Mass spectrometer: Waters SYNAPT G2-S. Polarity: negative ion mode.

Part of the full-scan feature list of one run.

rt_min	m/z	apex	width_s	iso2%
0.19	315.823	2.8e2	15	-
0.37	247.855	2.9e2	16	-
0.56	270.827	3.3e2	11	-
0.75	238.871	3.4e2	18	-
0.90	200.986	3.5e2	24	-
0.93	145.930	3.7e2	27	-
0.95	254.917	5.3e2	11	-
1.00	164.934	7.3e2	7	-
1.00	324.860	2.7e2	8	-
1.02	174.955	5.5e3	10	-
1.02	304.912	2.8e3	5	-
1.02	288.935	1.5e3	5	-
1.02	146.960	1.1e3	7	-
1.02	310.869	1.1e3	6	-
1.02	158.978	8.8e2	5	-
1.02	152.895	5.1e2	7	-
1.02	136.922	4.8e2	8	-
1.02	150.915	4.4e2	7	-
1.02	320.885	4.4e2	5	-
1.02	308.887	4.2e2	5	-
1.02	434.869	3.6e2	7	-
1.02	114.988	3.4e2	8	-
1.02	446.843	3.2e2	6	-
1.02	102.971	3.2e2	8	-
1.02	185.885	2.9e2	9	-
1.05	238.879	3.5e2	9	-
1.07	208.961	3.8e2	14	-
1.07	232.922	3.6e2	13	-
1.10	260.872	1.2e3	8	-
1.10	378.915	4.5e2	5	-
1.10	180.972	4.0e2	8	-
1.12	186.929	1.7e3	7	-
1.12	254.916	1.5e3	5	-
1.12	112.985	8.6e2	4	-
1.12	242.942	5.9e2	6	-
1.12	322.903	5.7e2	5	-
1.12	384.874	5.3e2	10	-
1.12	276.847	3.7e2	5	-
1.12	452.861	3.6e2	6	-
1.12	328.860	3.2e2	7	-
1.15	390.829	3.2e2	10	-
1.22	381.832	2.8e2	16	-
1.24	323.852	2.9e2	9	-
1.25	185.884	4.2e2	21	-
1.25	257.817	2.8e2	4	-
1.27	219.845	1.5e3	5	-
1.27	238.870	4.4e2	12	-
1.27	164.928	4.4e2	19	-
1.27	184.875	4.0e2	7	-
1.27	341.107	3.9e2	7	-
1.27	261.845	3.4e2	13	-
1.27	134.894	3.2e2	7	-
1.27	281.856	2.8e2	5	-
1.29	221.841	1.2e3	5	-
1.29	162.839	3.5e2	4	-
1.29	170.884	3.3e2	10	-
1.39	216.909	5.4e2	7	-
1.40	238.876	3.3e2	11	-
1.45	339.866	5.4e2	34	-
1.45	194.904	3.4e2	6	-
1.49	121.029	3.5e2	18	-
1.51	381.830	3.1e2	11	-
1.51	281.851	2.8e2	12	-
1.61	270.828	2.8e2	12	-
1.63	152.894	3.2e2	14	-
1.63	218.980	3.1e2	3	-
1.69	241.882	4.1e2	17	-
1.69	238.873	3.4e2	12	-
1.76	384.873	3.7e2	22	-
1.77	247.840	2.7e2	5	-
1.81	279.858	3.0e2	6	-
1.83	322.848	5.3e2	6	-
1.88	310.865	2.8e2	9	-
1.91	164.934	3.4e2	5	-
1.93	102.971	2.8e2	12	-
2.03	339.866	5.6e2	17	-
2.13	328.860	2.9e2	11	-
2.13	384.876	2.8e2	5	-
2.16	322.843	4.1e2	18	-
2.21	310.869	4.8e2	39	-
2.23	244.885	2.8e2	13	-
2.30	184.950	2.9e2	23	-
2.37	381.833	3.3e2	20	-
2.40	446.843	3.1e2	20	-
2.43	279.856	3.9e2	41	-
2.47	323.856	3.5e2	16	-
2.48	322.847	5.3e2	4	-
2.48	384.874	3.5e2	24	-
2.52	254.916	6.4e2	124	-
2.53	238.879	3.2e2	11	-
2.53	280.973	2.8e2	13	-
2.60	289.887	4.1e2	6	-
2.64	310.871	5.7e2	9	-
2.73	232.923	2.7e2	27	-
2.77	248.909	3.1e2	13	-
2.79	158.979	3.1e2	19	-
2.89	238.870	3.0e2	8	-
2.92	102.971	3.1e2	40	-
3.01	186.929	9.9e2	188	-
3.16	238.876	2.8e2	20	-
3.26	339.866	4.9e2	74	-
3.33	242.943	4.3e2	33	-
3.41	323.853	2.8e2	19	-
3.44	322.843	3.9e2	23	-
3.46	136.922	3.2e2	8	-
3.48	288.935	3.8e2	20	-
3.51	339.863	3.6e2	17	-
3.58	310.869	5.4e2	26	-
3.58	446.841	2.8e2	21	-
3.70	238.873	3.3e2	15	-
3.82	378.914	3.0e2	11	-
3.83	216.908	3.3e2	12	-
3.87	151.922	4.3e2	38	-
3.87	384.873	3.2e2	6	-
3.97	164.927	6.3e2	4	-
3.97	121.029	5.8e2	23	-
3.97	194.905	3.5e2	14	-
3.97	158.977	3.5e2	9	-
3.99	316.886	5.1e2	12	-
4.02	244.886	4.0e2	7	-
4.22	218.981	2.8e2	9	-
4.24	158.978	3.5e2	14	-
4.26	271.873	3.4e2	8	-
4.27	185.884	3.5e2	8	-
4.46	145.930	5.0e2	9	-
4.47	323.851	3.3e2	8	-
4.54	316.890	3.6e2	8	-
4.54	152.895	3.1e2	9	-
4.66	322.842	3.5e2	41	-
4.70	280.973	6.4e2	52	-
4.70	216.909	3.2e2	30	-
4.95	244.880	3.2e2	6	-
5.03	152.917	5.7e2	67	-
5.07	384.873	4.0e2	12	-
5.10	310.869	4.0e2	57	-
5.10	158.978	4.0e2	16	-
5.11	258.991	1.1e3	139	-
5.16	271.874	3.3e2	16	-
5.20	114.989	2.8e2	21	-
5.25	446.843	2.8e2	16	-
5.27	185.883	3.0e2	7	-
5.39	208.959	3.4e2	6	-
5.40	151.923	5.9e2	70	-
5.43	112.985	4.7e2	63	-
5.47	291.883	2.7e2	18	-
5.50	184.875	2.9e2	11	-
5.52	164.934	3.0e2	13	-
5.71	339.870	3.5e2	7	-
5.80	323.854	3.0e2	16	-
5.87	118.966	3.1e2	18	-
5.89	194.906	3.7e2	5	-
5.89	291.883	3.2e2	16	-
5.92	244.881	3.0e2	7	-
5.96	316.886	3.8e2	18	-
6.01	200.985	1.7e3	136	-
6.01	279.855	4.2e2	28	-
6.03	121.029	1.8e3	65	-
6.03	102.971	3.7e2	10	-
6.03	149.024	3.0e2	14	-
6.06	289.884	5.5e2	53	-
6.06	271.874	3.0e2	16	-
6.08	194.905	3.2e2	44	-
6.14	244.878	3.2e2	7	-
6.16	288.935	4.6e2	64	-
6.16	260.872	3.1e2	12	-
6.18	304.913	1.2e3	180	-
6.19	130.966	1.6e3	217	-
6.19	194.904	2.8e2	11	-
6.24	310.928	3.0e2	19	-
6.42	145.930	3.2e2	11	-
6.44	239.902	7.7e2	29	-
6.46	112.985	4.1e2	38	-
6.48	195.912	4.7e2	97	-
6.48	248.909	2.8e2	5	-
6.55	210.950	3.1e2	8	-
6.56	158.978	3.9e2	15	-
6.56	281.854	2.9e2	4	-
6.58	279.859	3.7e2	27	-
6.74	339.867	4.2e2	25	-
6.74	102.971	3.4e2	28	-
6.78	158.978	4.0e2	46	-
6.83	242.942	6.5e2	136	-
6.83	208.960	3.3e2	28	-
6.85	378.918	3.0e2	11	-
6.90	310.930	3.3e2	15	-
6.97	213.963	2.3e3	6	-
6.97	185.027	8.3e2	22	-
7.02	114.988	3.1e2	34	-
7.04	186.113	7.7e2	5	-
7.04	323.854	2.8e2	17	-
7.06	185.884	3.0e2	6	-
7.15	339.868	3.4e2	8	-
7.15	247.117	2.9e2	4	-
7.17	146.961	1.3e3	205	-
7.27	310.869	2.9e2	4	-
7.27	440.886	2.8e2	5	-
7.32	257.034	3.3e2	4	-
7.34	195.064	8.4e2	6	-
7.34	173.082	6.3e2	6	-
7.34	271.875	2.8e2	16	-
7.38	149.907	4.2e2	10	-
7.46	347.133	3.4e2	6	-
7.46	145.932	3.2e2	11	-
7.51	150.915	3.0e2	13	-
7.52	102.971	3.7e2	13	-
7.56	288.935	3.3e2	27	-
7.56	310.932	2.8e2	6	-
7.59	218.981	3.9e2	33	-
7.63	180.973	3.2e2	17	-
7.64	296.615	5.0e2	11	-
7.64	280.972	4.2e2	22	-
7.66	261.133	6.2e2	4	-
7.66	200.880	3.2e2	10	-
7.68	287.044	3.4e2	7	-
7.81	500.131	2.6e3	5	-
7.83	438.786	1.2e3	7	-
7.83	438.893	1.1e3	8	-
7.83	908.758	9.8e2	13	-
7.83	909.145	9.7e2	9	-
7.83	440.632	8.8e2	12	-
7.84	360.235	1.4e4	5	-
7.84	439.172	2.6e3	6	-
7.84	439.129	1.7e3	9	-
7.84	438.961	1.5e3	8	-
7.84	439.063	1.5e3	9	-
7.84	438.717	1.4e3	7	-
7.84	1173.297	1.4e3	5	-
7.84	439.027	1.3e3	9	-
7.84	438.847	1.3e3	8	-
7.84	908.518	1.3e3	13	-
7.84	1169.617	1.3e3	7	-
7.84	909.493	1.2e3	7	-
7.84	908.594	1.1e3	5	-
7.84	1169.681	1.1e3	7	-
7.84	440.340	1.0e3	8	-
7.84	689.962	1.0e3	7	-
7.84	439.043	1.0e3	5	-
7.84	439.329	1.0e3	8	-
7.84	440.580	9.7e2	10	-
7.84	758.519	9.3e2	10	-
7.84	690.446	9.2e2	8	-
7.84	1170.984	9.0e2	8	-
7.84	1172.233	8.9e2	10	-
7.84	1173.547	8.7e2	7	-
7.84	1171.421	8.5e2	7	-
7.84	440.139	8.4e2	5	-
7.84	690.205	7.8e2	10	-
7.84	1169.803	7.7e2	6	-
7.84	758.941	7.5e2	7	-
7.84	757.771	7.2e2	7	-
7.84	440.434	7.1e2	7	-
7.84	758.257	7.1e2	6	-
7.84	910.841	6.7e2	6	-
7.84	438.775	6.7e2	13	-
7.84	690.746	6.1e2	7	-
7.84	910.191	5.8e2	11	-
7.84	1177.729	5.5e2	8	-
7.86	438.877	1.6e3	6	-
7.86	438.745	1.5e3	7	-
7.86	439.094	1.5e3	7	-
7.86	438.923	1.4e3	6	-
7.86	438.975	1.4e3	4	-
7.86	438.834	1.2e3	9	-
7.86	1171.364	1.2e3	6	-
7.86	1169.738	1.2e3	5	-
7.86	690.277	1.2e3	10	-
7.86	1168.305	1.1e3	4	-
7.86	757.861	1.1e3	5	-
7.86	1169.428	1.1e3	5	-
7.86	758.307	1.0e3	9	-
7.86	440.278	9.8e2	5	-
7.86	438.648	9.7e2	5	-
7.86	440.409	9.7e2	11	-
7.86	439.412	9.2e2	7	-
7.86	1171.050	9.0e2	6	-
7.86	440.190	8.9e2	6	-
7.86	909.600	8.7e2	10	-
7.86	909.077	8.4e2	11	-
7.86	440.240	8.4e2	7	-
7.86	908.548	7.6e2	7	-
7.86	908.366	7.5e2	9	-
7.86	909.665	7.4e2	8	-
7.86	690.476	7.2e2	9	-
7.86	908.314	7.1e2	8	-
7.86	441.762	7.1e2	11	-
7.86	908.334	7.1e2	5	-
7.86	908.088	6.5e2	11	-
7.86	757.710	6.3e2	7	-
7.86	690.044	6.0e2	9	-
7.86	908.151	6.0e2	9	-
7.86	438.163	5.9e2	7	-
7.86	438.127	5.8e2	8	-
7.86	1177.170	5.8e2	7	-
7.86	910.732	5.7e2	7	-
7.86	437.986	5.6e2	8	-
7.86	437.743	5.6e2	8	-
7.86	440.084	5.5e2	8	-
7.88	439.120	2.1e3	8	-
7.88	439.087	1.5e3	9	-
7.88	908.789	1.5e3	7	-
7.88	439.146	1.5e3	6	-
7.88	908.685	1.4e3	11	-
7.88	439.011	1.3e3	6	-
7.88	757.922	1.3e3	6	-
7.88	439.194	1.3e3	7	-
7.88	440.536	1.1e3	7	-
7.88	909.038	1.1e3	8	-
7.88	439.495	1.0e3	6	-
7.88	908.726	1.0e3	7	-
7.88	910.289	9.5e2	6	-
7.88	758.133	9.2e2	6	-
7.88	908.614	8.5e2	7	-
7.88	909.705	8.3e2	7	-
7.88	441.546	8.1e2	10	-
7.88	1172.984	8.0e2	7	89
7.88	690.856	7.2e2	6	-
7.88	1171.108	7.1e2	7	-
7.88	440.168	6.9e2	8	-
7.88	691.163	6.7e2	4	-
7.88	438.665	6.2e2	7	-
7.88	758.909	6.0e2	8	-
7.88	759.133	5.7e2	8	-
7.90	438.868	1.5e3	7	-
7.90	438.821	1.4e3	6	-
7.90	440.510	1.1e3	7	-
7.90	439.104	1.1e3	9	-
7.90	1173.735	1.1e3	6	-
7.90	1170.922	1.0e3	9	-
7.90	758.116	1.0e3	6	-
7.90	1174.607	1.0e3	6	-
7.90	438.087	9.9e2	10	-
7.90	758.280	9.7e2	13	-
7.90	908.253	9.6e2	7	-
7.90	1171.740	9.5e2	9	-
7.90	1173.421	9.3e2	9	-
7.90	439.238	8.8e2	6	-
7.90	690.580	8.7e2	7	-
7.90	758.024	8.6e2	10	-
7.90	758.737	7.5e2	8	-
7.90	440.492	7.4e2	11	-
7.90	909.449	7.2e2	8	-
7.90	1169.987	7.1e2	8	-
7.90	443.153	5.9e2	7	-
7.90	759.046	5.5e2	7	-
7.91	908.977	1.3e3	10	-
7.91	909.210	9.5e2	10	-
7.91	1173.047	7.8e2	10	-
7.91	439.665	7.5e2	12	-
7.91	758.086	6.5e2	5	-
7.93	187.096	4.7e3	4	-
7.93	209.078	2.6e3	4	-
7.93	125.096	1.1e3	5	-
7.93	439.378	1.0e3	8	-
7.93	439.210	9.5e2	8	-
7.96	450.501	8.3e2	8	-
7.96	450.710	7.4e2	9	-
7.96	316.210	7.3e2	7	-
7.96	451.978	6.6e2	9	-
7.96	766.559	5.5e2	6	-
7.96	439.286	5.4e2	6	-
7.98	450.680	1.3e3	8	-
7.98	450.654	1.2e3	7	-
7.98	450.464	9.4e2	6	-
7.98	450.606	8.8e2	11	-
7.98	450.628	7.5e2	8	-
7.98	450.526	6.9e2	7	-
7.98	765.742	6.8e2	7	-
7.98	765.597	6.5e2	5	-
7.98	450.264	6.2e2	6	-
7.98	918.784	6.0e2	6	-
7.98	917.766	5.5e2	4	-
7.98	917.615	5.1e2	10	-
7.98	456.866	3.7e2	8	-
8.00	194.904	1.1e3	29	-
8.00	450.516	9.9e2	5	-
8.00	450.564	9.6e2	4	-
8.00	451.993	9.5e2	6	-
8.00	450.730	8.4e2	7	-
8.00	453.390	6.7e2	6	-
8.00	452.020	6.3e2	7	-
8.00	450.329	5.4e2	8	-
8.00	453.332	5.4e2	6	-
8.02	450.617	8.7e2	5	-
8.02	450.535	8.2e2	6	-
8.02	450.451	6.1e2	7	-
8.02	450.719	6.0e2	10	-
8.02	453.473	5.9e2	11	-
8.02	451.834	5.3e2	5	-
8.02	765.962	5.3e2	6	-
8.02	451.885	4.7e2	6	-
8.02	451.858	4.5e2	7	-
8.02	1191.235	4.5e2	5	-
8.02	450.339	4.3e2	7	-
8.03	450.695	5.1e2	7	-
8.03	765.821	5.0e2	7	-
8.03	765.768	4.6e2	12	-
8.05	450.401	7.0e2	8	-
8.05	450.575	6.4e2	12	-
8.05	917.852	5.4e2	9	-
8.05	452.204	3.9e2	8	-
